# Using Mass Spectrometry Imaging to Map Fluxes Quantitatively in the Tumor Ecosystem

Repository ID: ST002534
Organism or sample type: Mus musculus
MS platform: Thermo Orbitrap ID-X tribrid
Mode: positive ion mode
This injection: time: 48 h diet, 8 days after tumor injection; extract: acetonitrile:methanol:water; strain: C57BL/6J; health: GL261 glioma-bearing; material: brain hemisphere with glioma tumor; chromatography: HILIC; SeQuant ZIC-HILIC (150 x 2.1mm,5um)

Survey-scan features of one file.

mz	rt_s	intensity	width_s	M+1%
93.045	603	5.4e3	12	-
106.052	603	3.6e3	20	-
124.076	603	3.3e3	25	-
104.037	605	1.3e4	22	-
132.077	605	1.3e4	25	-
113.107	605	9.0e3	57	-
112.051	605	8.9e3	18	-
100.076	605	6.8e3	22	-
116.071	605	6.2e3	25	-
99.055	605	4.9e3	23	-
118.086	605	4.0e3	20	-
103.131	605	3.5e3	76	-
238.935	605	2.9e3	188	-
124.058	605	2.6e3	25	-
228.196	605	2.5e3	31	-
193.143	605	2.4e3	18	-
128.953	605	2.0e3	47	-
105.045	607	1.4e4	74	-
123.964	607	1.0e4	18	-
188.070	607	5.7e3	47	-
97.991	607	4.8e3	31	-
96.044	607	4.2e3	72	-
171.149	607	3.8e3	53	-
202.228	607	3.3e3	76	-
82.048	607	1.7e3	16	-
145.134	609	1.7e4	88	-
98.060	609	2.4e3	29	-
101.071	609	2.3e3	29	-
432.847	609	2.1e3	27	-
99.055	611	5.6e3	18	-
127.087	611	3.0e3	110	-
75.055	611	2.5e3	20	-
575.828	611	2.5e3	16	-
290.269	611	2.4e3	41	-
296.904	611	1.9e3	20	-
86.060	613	2.3e4	18	-
83.060	613	1.1e4	33	-
139.123	613	9.2e3	20	-
103.075	613	7.0e3	33	-
116.143	613	6.5e3	14	-
